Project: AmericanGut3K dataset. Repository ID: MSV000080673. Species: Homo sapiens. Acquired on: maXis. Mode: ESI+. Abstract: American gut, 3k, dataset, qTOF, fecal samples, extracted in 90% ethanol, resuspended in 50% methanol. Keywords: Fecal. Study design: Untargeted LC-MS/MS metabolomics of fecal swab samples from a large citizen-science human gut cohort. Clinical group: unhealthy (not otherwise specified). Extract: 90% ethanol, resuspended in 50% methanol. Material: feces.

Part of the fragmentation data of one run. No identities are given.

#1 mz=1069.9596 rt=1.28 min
#m/z, intensité
83.8944, 10
132.0690, 9
232.0653, 8
246.1452, 20
260.8904, 10
374.9863, 9
440.1588, 9
481.0405, 11
486.8769, 9
496.1219, 8
570.8695, 9
588.9199, 9
591.9432, 9
641.2075, 10
658.0723, 9
821.8644, 9
840.8725, 14
841.3486, 10
843.7992, 8
843.8707, 100
844.8652, 19
845.8640, 8

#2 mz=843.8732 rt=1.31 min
#m/z, intensité
248.9615, 3
321.1053, 4
471.7898, 4
474.0094, 4
496.1919, 3
502.8263, 5
510.8725, 4
528.8704, 10
529.8814, 3
533.8696, 4
548.0355, 4
558.8474, 4
602.9091, 19
603.9169, 4
622.0261, 7
803.8649, 4
804.8865, 5
821.8914, 7
840.8660, 21
841.3646, 14
841.8527, 6
843.8664, 100

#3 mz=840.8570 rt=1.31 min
#m/z, intensité
248.0517, 22
301.9252, 30
374.9958, 34
411.8291, 27
413.8078, 33
449.0093, 28
467.0359, 24
467.8098, 21
500.8721, 26
503.8299, 24
528.8702, 53
542.8867, 42
575.9202, 22
602.9102, 76
603.9086, 24
604.9297, 22
693.9622, 22
730.8246, 35
803.8867, 100
821.8860, 89
822.8885, 24
840.8503, 80

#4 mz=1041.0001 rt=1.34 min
#m/z, intensité
184.0925, 7
202.1099, 15
220.1174, 100
221.1189, 15
222.1214, 6
362.9811, 13
374.9838, 13
431.0279, 10
449.0168, 11
484.8585, 7
500.8878, 10
528.8736, 7
560.8914, 7
602.9089, 21
626.7737, 16
656.7593, 7
656.7885, 7
730.8182, 8
803.8727, 29
803.9279, 10
821.8859, 57
822.8970, 19

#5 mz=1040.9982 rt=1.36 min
#m/z, intensité
202.1070, 20
212.0370, 6
220.1161, 100
222.1261, 6
279.8918, 6
374.9768, 7
425.8434, 6
449.0197, 18
451.8251, 6
469.8337, 5
500.8800, 8
528.8777, 9
542.8763, 11
560.8945, 9
602.9072, 9
628.4457, 7
652.7986, 7
730.8316, 12
803.8840, 16
821.8859, 62
822.8859, 16
823.8819, 7

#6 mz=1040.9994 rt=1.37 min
#m/z, intensité
184.0945, 6
220.1179, 100
221.1184, 8
222.1196, 5
374.9815, 7
449.0254, 11
466.0466, 6
500.8815, 10
528.8708, 4
542.8882, 7
560.9049, 9
602.8900, 6
602.9109, 6
626.7754, 9
652.9850, 5
656.7934, 5
779.8666, 7
803.8743, 35
804.8602, 5
821.8871, 60
822.8896, 16
823.8778, 5

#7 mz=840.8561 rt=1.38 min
#m/z, intensité
203.0623, 11
357.9579, 13
374.9807, 39
397.8523, 12
411.8319, 20
449.0175, 17
451.8264, 17
528.8740, 40
529.8716, 16
542.8802, 13
560.8998, 15
584.9016, 18
591.9357, 18
602.9150, 45
639.7685, 16
670.7943, 11
693.9774, 11
803.8767, 67
804.8724, 14
821.8814, 73
822.8823, 18
840.8623, 100

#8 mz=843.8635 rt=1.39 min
#m/z, intensité
374.9808, 9
411.8194, 4
449.0204, 8
450.0193, 4
467.7899, 4
501.8912, 5
502.8356, 4
528.8748, 11
542.8832, 4
548.0472, 7
566.0642, 5
602.9166, 15
603.9127, 6
622.0381, 13
670.8054, 4
804.8707, 8
805.8835, 4
821.8942, 5
840.8619, 41
841.3611, 14
841.8792, 9
843.8726, 100

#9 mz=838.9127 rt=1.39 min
#m/z, intensité
199.0466, 27
249.0908, 24
296.0270, 20
321.1067, 37
374.9830, 21
411.8298, 19
466.0413, 40
498.9919, 20
500.8768, 22
528.8716, 53
548.0607, 23
560.9038, 28
602.8932, 58
602.9227, 52
632.8938, 20
639.7632, 20
693.9738, 25
730.8273, 42
803.8807, 72
804.8772, 28
821.8826, 100
822.8718, 27

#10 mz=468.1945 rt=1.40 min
#m/z, intensité
141.1074, 6
166.8654, 7
221.0609, 5
227.1037, 14
228.0992, 6
233.1217, 5
242.0995, 100
243.1060, 13
249.0862, 8
253.1224, 8
270.9153, 6
292.9203, 5
318.1521, 6
322.1085, 5
375.4627, 5
424.4262, 5
430.1390, 6
430.4156, 8
431.4202, 5
439.4471, 6
439.9349, 5
465.2823, 6

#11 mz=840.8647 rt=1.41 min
#m/z, intensité
374.9840, 16
451.8289, 11
466.0397, 11
500.8774, 18
501.8851, 9
528.8731, 29
542.8971, 20
558.8525, 9
560.9000, 11
566.0609, 10
576.8498, 9
576.8794, 11
602.9140, 66
603.9103, 10
626.7798, 19
670.7802, 9
730.8076, 14
803.8746, 56
804.8732, 15
821.8867, 100
822.8746, 15
840.8654, 85

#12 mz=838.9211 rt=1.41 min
#m/z, intensité
301.9202, 20
321.1051, 20
357.9553, 19
374.9819, 53
411.8279, 19
442.8622, 20
449.0161, 20
500.8788, 22
520.8311, 27
528.8885, 44
542.8914, 37
548.0398, 19
558.8530, 23
560.9059, 23
602.9076, 85
656.7809, 40
779.8730, 23
803.8870, 69
804.8993, 20
808.7073, 19
821.8832, 100
822.8828, 21

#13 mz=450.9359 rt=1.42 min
#m/z, intensité
116.0696, 13
148.0241, 7
166.8665, 11
218.9679, 5
227.0999, 42
228.1049, 14
242.0991, 6
275.9413, 5
282.8702, 5
293.9492, 5
310.9303, 9
321.1210, 5
338.9498, 6
375.9518, 5
375.9782, 8
430.4186, 21
430.9211, 5
439.4265, 100
439.9293, 14
440.4342, 8
442.7347, 5
448.4361, 6

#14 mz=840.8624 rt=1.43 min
#m/z, intensité
301.9355, 17
314.8752, 14
374.9896, 21
411.8421, 26
426.8369, 17
435.0233, 16
449.0200, 49
500.8761, 25
508.8257, 17
528.8734, 56
542.8952, 32
558.8480, 18
560.9051, 36
566.0593, 19
576.8688, 21
602.9062, 40
652.7985, 15
656.7863, 24
803.8766, 73
821.8839, 98
822.8878, 36
840.8550, 100

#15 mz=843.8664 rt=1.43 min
#m/z, intensité
411.8292, 4
425.8109, 5
431.0061, 6
490.9489, 5
510.8593, 4
520.8386, 9
528.8703, 13
542.8940, 5
548.0648, 5
566.0599, 5
602.9130, 20
603.9152, 7
622.0306, 16
623.0390, 6
803.8732, 8
804.8906, 4
821.8822, 6
822.8889, 7
840.8637, 41
841.3740, 19
841.8733, 12
843.8695, 100

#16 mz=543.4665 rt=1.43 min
#m/z, intensité
120.0795, 9
146.0215, 13
148.0305, 15
186.0589, 9
193.0591, 11
209.0905, 12
265.0503, 13
283.0597, 28
301.0737, 13
301.9214, 18
316.9612, 10
369.8795, 14
374.9777, 15
417.1941, 9
430.4113, 9
439.4270, 34
449.0192, 15
467.7931, 13
469.3619, 9
502.8145, 12
540.4716, 19
543.4674, 100

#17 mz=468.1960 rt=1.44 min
#m/z, intensité
153.1014, 3
159.0205, 2
163.9980, 2
184.1343, 4
187.0747, 2
192.8389, 3
229.1151, 4
241.8425, 3
242.0987, 100
243.1021, 14
248.0587, 4
249.0874, 11
251.0711, 3
271.1106, 3
301.9377, 4
412.1996, 3
421.2846, 2
431.4367, 3
439.4325, 5
440.4267, 3
449.0050, 3
453.9540, 3

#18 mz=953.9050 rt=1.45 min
#m/z, intensité
271.9518, 9
276.0790, 13
374.9790, 9
413.8129, 8
470.7966, 9
528.8617, 10
530.8753, 11
540.4785, 9
540.7135, 8
540.9795, 9
548.0489, 11
602.9136, 14
803.8630, 14
804.8826, 10
821.8859, 11
822.8961, 8
840.8621, 100
841.3638, 96
841.8549, 20
842.8728, 13
843.8625, 12
950.4246, 8

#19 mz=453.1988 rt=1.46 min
#m/z, intensité
112.9907, 12
116.0694, 30
120.0798, 12
147.0789, 16
162.0886, 12
166.8649, 16
198.0887, 13
209.0917, 23
210.0876, 12
227.1039, 81
228.1073, 21
264.1222, 14
275.9407, 12
310.9282, 26
338.9505, 13
372.1507, 36
402.1688, 18
420.1767, 33
430.4236, 31
438.1898, 17
439.4283, 100
439.9326, 31

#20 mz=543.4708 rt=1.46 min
#m/z, intensité
128.0031, 7
160.0029, 8
200.0596, 9
229.0629, 10
246.0651, 9
249.0878, 8
255.0612, 7
276.0748, 7
283.0657, 13
287.9484, 8
299.9785, 7
301.0659, 10
309.1519, 10
396.8442, 7
430.4211, 7
439.4282, 23
439.9429, 7
469.8680, 8
475.4460, 7
534.4673, 9
541.4838, 12
543.4687, 100

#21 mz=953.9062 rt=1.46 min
#m/z, intensité
227.1140, 9
260.1950, 9
336.1076, 11
375.9861, 12
446.9457, 10
449.0223, 16
520.8358, 16
521.8314, 10
528.8752, 11
558.8518, 14
584.8997, 11
602.8924, 14
602.9279, 18
712.9678, 9
803.8671, 15
821.9003, 26
840.8607, 100
841.3726, 93
841.8500, 10
842.8660, 10
843.8818, 20
844.8801, 17

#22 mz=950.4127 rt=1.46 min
#m/z, intensité
213.1202, 9
272.9571, 11
357.9591, 9
374.9816, 16
431.0267, 10
449.0155, 10
456.9180, 10
517.9877, 9
528.8838, 16
539.9837, 11
548.0527, 13
602.9070, 27
624.8968, 9
626.7737, 10
761.8696, 11
803.8812, 14
805.9041, 10
821.8987, 23
840.8664, 100
841.3613, 41
841.8474, 13
843.8558, 9

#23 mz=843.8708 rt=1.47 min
#m/z, intensité
321.1205, 3
355.8441, 5
374.9855, 6
411.8372, 3
449.0399, 3
459.0974, 3
466.8187, 3
484.8171, 3
520.8409, 5
528.8749, 19
542.8889, 4
602.9179, 17
603.9140, 6
622.0507, 4
693.9712, 7
694.9634, 4
803.8814, 6
840.8654, 34
841.3627, 16
841.8679, 6
842.3543, 4
843.8716, 100

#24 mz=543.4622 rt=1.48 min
#m/z, intensité
127.9977, 52
162.0753, 41
181.1010, 43
210.0336, 38
242.0986, 84
277.0708, 39
277.0955, 42
283.0627, 100
300.9587, 46
301.9339, 51
335.1377, 39
344.9737, 41
353.8737, 46
398.8444, 48
408.9121, 41
410.9848, 47
430.4672, 49
439.4205, 59
451.8339, 41
468.8630, 47
469.3747, 41
540.4520, 47

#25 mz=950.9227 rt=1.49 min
#m/z, intensité
276.0770, 8
321.1095, 18
413.8185, 15
484.8261, 8
502.8235, 7
520.8410, 11
528.8688, 15
542.8912, 10
548.0537, 10
560.9012, 9
602.9203, 13
638.5509, 10
776.9155, 9
803.8712, 9
803.8962, 10
821.8925, 23
823.8921, 10
840.8655, 100
841.3601, 67
841.8669, 28
843.8700, 8
950.9243, 8

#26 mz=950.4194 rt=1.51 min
#m/z, intensité
153.9884, 10
276.0739, 14
294.0869, 14
358.9655, 11
440.4303, 10
528.8636, 12
542.8893, 9
548.0479, 22
576.8540, 11
602.9070, 22
652.7879, 10
693.9727, 9
776.9109, 11
803.8531, 11
803.8854, 20
804.8846, 16
821.9049, 17
840.8622, 100
841.3684, 48
841.8724, 15
843.8523, 12
950.4124, 10

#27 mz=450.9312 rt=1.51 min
#m/z, intensité
98.9744, 14
116.0652, 15
148.0243, 9
192.0216, 12
204.0447, 11
209.0889, 15
224.9783, 13
227.1070, 18
246.9748, 13
283.9072, 12
292.9225, 10
301.9236, 32
308.9277, 12
321.1032, 9
338.9474, 12
340.9387, 11
370.9234, 9
430.4247, 38
430.9237, 18
439.3598, 11
439.4266, 100
439.9252, 34

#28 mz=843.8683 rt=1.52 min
#m/z, intensité
301.9354, 3
313.9579, 3
375.9852, 4
400.9689, 3
449.0293, 8
451.8295, 4
467.7882, 3
516.8453, 3
528.8740, 15
542.8895, 3
548.0544, 4
558.8524, 4
560.9010, 4
576.8640, 3
602.9117, 21
603.9157, 3
803.8865, 3
821.9064, 6
840.8647, 57
841.3677, 25
841.8608, 8
843.8701, 100

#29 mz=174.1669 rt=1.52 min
#m/z, intensité
86.0955, 3
156.1372, 100
157.1416, 8
174.1676, 21

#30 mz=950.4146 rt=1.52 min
#m/z, intensité
200.0572, 9
248.0512, 7
257.9420, 8
276.0713, 10
449.0204, 10
502.8315, 7
510.8597, 8
528.8755, 13
539.9748, 7
542.8893, 8
548.0546, 9
591.9460, 7
602.9104, 29
803.8307, 9
803.8737, 17
821.8740, 14
822.8793, 9
840.8615, 100
841.3721, 42
842.3561, 7
855.8429, 7
950.4246, 15

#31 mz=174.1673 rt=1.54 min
#m/z, intensité
85.0649, 4
114.0920, 3
156.1373, 100
157.1389, 12
174.1676, 20

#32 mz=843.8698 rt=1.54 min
#m/z, intensité
204.0651, 3
374.9836, 3
411.8372, 4
413.8091, 3
449.0072, 2
500.8795, 3
502.8368, 3
503.8173, 3
528.8729, 14
529.8766, 4
541.8381, 3
548.0505, 4
566.0628, 5
576.8602, 4
602.9122, 17
603.9204, 3
803.8846, 6
840.8636, 42
841.2918, 3
841.3627, 25
841.8683, 6
843.8704, 100

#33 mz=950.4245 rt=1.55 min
#m/z, intensité
128.0680, 11
230.0439, 14
237.0009, 12
257.9456, 15
321.0966, 13
358.9500, 10
449.0272, 14
510.8775, 10
530.9687, 17
539.9660, 10
548.0447, 13
576.8699, 11
602.8994, 13
693.9796, 11
803.8776, 35
821.8942, 15
840.8537, 100
841.3634, 41
841.8668, 19
842.3657, 14
859.8259, 11
950.4224, 15

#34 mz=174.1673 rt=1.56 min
#m/z, intensité
85.0647, 7
102.0906, 2
114.0916, 5
156.1375, 100
157.1401, 16
174.1667, 21

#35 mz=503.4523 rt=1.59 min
#m/z, intensité
219.0960, 7
220.1127, 11
230.1129, 8
234.1285, 8
292.9171, 8
310.9238, 8
313.9634, 8
323.9846, 11
324.1283, 7
400.9196, 10
415.4120, 8
430.4173, 25
430.9345, 10
432.4146, 7
439.4302, 100
439.8874, 7
439.9323, 37
450.9309, 11
451.7899, 7
490.5319, 9
501.2556, 9
503.4590, 17

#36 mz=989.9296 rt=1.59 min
#m/z, intensité
156.1366, 4
173.1604, 30
357.0841, 4
374.9766, 4
378.8630, 4
385.8120, 4
411.8231, 6
439.2153, 4
469.8359, 4
502.8191, 4
526.4781, 4
528.8753, 7
529.8787, 4
558.8420, 4
578.8876, 5
693.9760, 5
840.8528, 14
841.3731, 10
843.3583, 7
843.8719, 100
844.8851, 20
883.8628, 4

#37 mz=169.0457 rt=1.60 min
#m/z, intensité
123.0695, 4
124.0149, 4
141.0496, 4
144.9381, 5
144.9991, 6
152.0161, 6
156.1358, 16
157.0418, 11
167.0439, 6
169.0440, 100

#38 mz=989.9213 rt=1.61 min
#m/z, intensité
86.0608, 8
156.1398, 5
173.1087, 6
173.1659, 11
188.0306, 5
318.1330, 5
401.1381, 6
413.8180, 5
431.0670, 6
436.7865, 5
481.9212, 5
645.5097, 5
703.0651, 6
803.8770, 10
804.8719, 7
822.9121, 6
840.8688, 12
843.8738, 100
844.8684, 21
845.8604, 5
872.4065, 5
895.9353, 5

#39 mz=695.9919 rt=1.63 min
#m/z, intensité
208.8559, 12
232.0583, 9
249.0836, 12
284.9257, 12
323.1216, 14
374.9843, 28
402.9798, 17
416.9879, 19
435.0119, 22
466.0609, 20
471.8617, 11
477.0174, 18
478.0133, 13
500.8796, 17
542.6767, 10
569.0767, 18
573.1561, 11
591.9322, 10
653.9792, 13
677.9852, 70
678.9801, 29
695.9923, 100

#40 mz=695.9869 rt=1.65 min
#m/z, intensité
214.0491, 11
249.0854, 29
299.9154, 11
323.1235, 9
324.1263, 9
340.1476, 19
374.9790, 15
375.9987, 8
402.9763, 13
416.9851, 11
435.0094, 16
450.0179, 11
467.0466, 10
477.0084, 16
500.8754, 15
530.9023, 12
568.0854, 9
653.9789, 14
655.0233, 10
677.9827, 72
678.9825, 20
695.9910, 100

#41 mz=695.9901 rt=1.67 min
#m/z, intensité
249.0831, 35
277.1154, 8
284.9158, 9
323.1223, 7
325.9220, 8
340.1550, 8
374.9807, 22
375.9850, 15
417.0002, 10
435.0119, 8
466.0477, 20
477.0214, 20
500.8766, 14
526.8950, 9
530.8835, 11
568.0844, 6
604.9306, 18
617.9619, 9
653.9879, 15
677.9821, 96
678.9818, 35
695.9917, 100

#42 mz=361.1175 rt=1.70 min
#m/z, intensité
126.0113, 38
144.0246, 16
186.0566, 10
197.0416, 10
198.0325, 13
199.1428, 11
202.0222, 10
202.0887, 12
204.0813, 9
212.1522, 9
215.0748, 13
218.9994, 11
227.0581, 12
235.1796, 10
245.0724, 100
246.0747, 19
278.8974, 10
297.1475, 13
303.0908, 10
327.0881, 9
343.1020, 17
361.1194, 67

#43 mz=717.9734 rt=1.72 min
#m/z, intensité
168.0977, 11
221.0806, 8
230.1358, 6
231.0739, 8
330.0761, 9
365.2066, 9
410.9062, 8
420.4704, 9
423.2324, 8
440.1638, 6
467.2361, 7
500.2177, 6
504.2179, 7
519.0370, 8
526.8897, 7
535.2791, 9
553.0267, 5
567.2103, 7
568.0735, 9
578.4866, 6
596.9724, 6
717.9698, 100

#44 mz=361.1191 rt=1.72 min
#m/z, intensité
88.0394, 8
126.0115, 65
136.0791, 16
142.9994, 10
145.0265, 13
152.0249, 21
170.0758, 11
171.1368, 10
185.0937, 9
196.1381, 20
198.0302, 9
199.1130, 9
223.0519, 11
224.0536, 9
227.0598, 32
231.0781, 11
245.0709, 100
283.0298, 10
303.8554, 9
329.1737, 9
343.1535, 13
361.1189, 57

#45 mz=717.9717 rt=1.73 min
#m/z, intensité
225.1482, 4
230.1261, 6
251.1445, 4
279.0977, 4
279.9767, 4
280.9735, 4
299.0930, 4
318.0239, 4
320.0994, 4
326.0889, 4
392.8974, 4
402.9751, 6
420.9196, 5
442.0933, 5
450.0358, 4
550.0614, 4
574.7565, 4
622.0146, 5
701.3489, 4
714.9736, 11
715.4716, 7
717.9738, 100

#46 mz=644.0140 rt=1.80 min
#m/z, intensité
176.1193, 8
203.1294, 9
242.1868, 8
243.9456, 7
306.1038, 7
313.0800, 9
314.1143, 10
341.0312, 7
351.1657, 8
421.1290, 7
447.0588, 10
472.5056, 11
519.0676, 8
520.0519, 10
520.1017, 13
530.2123, 8
598.4834, 9
622.0255, 7
637.9698, 7
641.0151, 10
642.0950, 7
644.0086, 100

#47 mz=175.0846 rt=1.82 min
#m/z, intensité
86.9620, 7
103.0935, 8
115.0846, 10
118.0645, 46
118.0833, 9
129.0415, 7
130.0641, 49
131.0711, 8
132.0803, 5
152.0112, 8
156.0669, 16
157.0749, 92
157.1388, 33
158.0592, 41
161.0949, 7
175.0878, 100

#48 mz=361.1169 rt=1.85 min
#m/z, intensité
116.0239, 3
117.0537, 3
120.0712, 3
125.0171, 3
126.0113, 26
144.0196, 4
158.9335, 3
170.0294, 3
173.1623, 14
175.0836, 5
187.1579, 3
195.0347, 4
227.0528, 7
230.0746, 3
245.0694, 100
246.0774, 4
247.0722, 3
266.1241, 4
271.0815, 4
301.1569, 3
314.1006, 4
361.1141, 48

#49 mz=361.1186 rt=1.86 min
#m/z, intensité
81.0335, 5
88.0393, 8
99.0413, 6
117.0556, 9
118.0565, 5
126.0107, 85
128.0471, 6
141.0012, 5
144.0257, 10
173.1678, 7
175.0908, 8
198.0343, 20
227.0604, 26
245.0688, 100
246.0745, 16
247.0746, 12
247.1401, 5
271.0838, 10
328.3852, 5
343.1185, 7
344.1387, 6
361.1168, 89

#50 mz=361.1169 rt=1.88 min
#m/z, intensité
88.0375, 7
99.0414, 17
117.0562, 9
118.0642, 5
126.0110, 65
127.0018, 6
128.0304, 5
144.0294, 8
156.0170, 5
156.1453, 7
158.0601, 6
158.1583, 5
165.1127, 5
198.0286, 6
209.1266, 5
227.0636, 24
245.0702, 100
246.0680, 22
271.0820, 6
342.1503, 5
349.0948, 6
361.1210, 52

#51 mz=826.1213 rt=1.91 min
#m/z, intensité
187.9321, 3
188.0694, 19
189.0761, 4
205.0949, 34
206.0978, 7
247.9269, 4
248.9711, 2
287.9503, 3
431.0117, 3
445.2038, 2
455.9996, 3
477.9804, 3
495.9843, 3
528.8793, 3
540.0025, 7
602.0153, 3
621.8861, 3
622.0273, 100
623.0297, 17
624.0350, 3
627.1771, 3
809.6999, 2

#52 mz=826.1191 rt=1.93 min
#m/z, intensité
118.0628, 2
146.0590, 6
188.0696, 19
205.0952, 24
206.1023, 6
247.9316, 3
393.9609, 2
413.9804, 3
455.9903, 3
477.9857, 3
540.0030, 8
558.0164, 2
622.0292, 100
623.0325, 14

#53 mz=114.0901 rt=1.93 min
#m/z, intensité
96.0759, 6
114.0913, 100

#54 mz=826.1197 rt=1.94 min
#m/z, intensité
146.0588, 4
188.0696, 16
189.0719, 5
205.0961, 25
206.1008, 3
269.9361, 3
477.9877, 3
540.0102, 7
558.0176, 3
622.0280, 100
623.0317, 9

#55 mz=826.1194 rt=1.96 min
#m/z, intensité
146.0603, 5
188.0701, 21
189.0723, 3
205.0952, 23
206.1009, 4
331.9512, 2
413.9782, 2
477.9863, 2
540.0056, 5
558.0151, 4
622.0294, 100
623.0334, 14

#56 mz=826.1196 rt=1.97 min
#m/z, intensité
146.0596, 4
188.0705, 23
205.0968, 28
206.0994, 4
413.9787, 2
540.0047, 7
558.0166, 3
622.0289, 100
623.0328, 13

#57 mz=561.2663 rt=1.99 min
#m/z, intensité
101.0717, 2
102.0561, 3
130.0530, 6
141.1016, 8
147.0757, 19
148.0725, 4
169.0744, 3
169.0962, 12
188.0705, 28
205.0953, 14
206.1000, 5
209.0930, 3
211.1079, 27
212.1049, 3
228.1366, 7
294.1498, 2
339.1610, 3
357.1767, 100
358.1785, 15
359.1889, 3
360.1867, 3
558.2903, 2

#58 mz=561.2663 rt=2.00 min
#m/z, intensité
101.0724, 4
102.0537, 4
130.0511, 4
132.0766, 3
141.1029, 10
147.0751, 19
169.0969, 15
188.0243, 3
188.0686, 33
189.0720, 3
205.0960, 11
206.0970, 6
211.1059, 35
212.1085, 8
228.1326, 6
313.1583, 3
315.1846, 3
340.1541, 7
356.2879, 3
357.1753, 100
358.1816, 20
360.2193, 3

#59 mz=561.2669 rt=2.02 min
#m/z, intensité
101.0704, 3
130.0486, 5
141.1030, 5
146.0609, 7
147.0746, 15
159.0891, 2
169.0974, 11
188.0712, 22
189.0736, 5
205.0957, 25
206.1010, 5
211.1056, 47
212.1087, 3
228.1368, 6
312.1517, 2
339.1747, 3
340.1519, 3
356.1483, 3
357.1762, 100
358.1453, 3
358.1783, 12
359.1761, 4

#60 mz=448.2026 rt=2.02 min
#m/z, intensité
120.0648, 5
126.0583, 4
127.0862, 8
129.1057, 5
146.1617, 4
154.0888, 4
169.0963, 12
182.1358, 5
183.1098, 9
215.0852, 7
216.1223, 5
225.1550, 4
227.1394, 8
234.1301, 7
243.1413, 5
245.1509, 16
315.1638, 5
325.1506, 4
330.0937, 4
349.1009, 5
366.1822, 4
448.2040, 100

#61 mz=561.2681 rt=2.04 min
#m/z, intensité
118.0675, 3
130.0493, 6
141.1016, 8
146.0610, 4
147.0750, 30
148.0625, 3
169.0988, 8
188.0697, 30
189.0743, 6
205.0957, 19
211.1072, 55
212.1127, 8
270.1931, 3
271.8823, 3
303.0464, 3
339.1650, 6
340.1575, 3
352.1275, 3
357.1768, 100
358.1790, 10
359.1816, 5
561.2747, 3

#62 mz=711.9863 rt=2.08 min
#m/z, intensité
176.0352, 10
204.0650, 19
248.0557, 13
249.0844, 30
303.0934, 9
321.1088, 100
322.1121, 29
399.8301, 8
402.9821, 18
432.9743, 9
448.0028, 14
475.0071, 8
500.8806, 35
525.0566, 9
530.8923, 9
560.9147, 13
591.9396, 20
602.9127, 36
633.9584, 9
651.9634, 8
693.9758, 74
694.9796, 19

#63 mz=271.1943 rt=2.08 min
#m/z, intensité
86.0963, 4
98.0598, 5
113.1079, 2
116.0727, 6
129.1009, 3
138.1251, 4
139.1290, 4
141.1009, 6
157.0955, 3
165.1420, 2
166.1203, 8
182.1649, 3
183.1482, 32
184.1512, 6
211.1428, 100
212.1472, 17
228.1689, 4
252.1782, 2
253.1622, 17
271.1944, 41
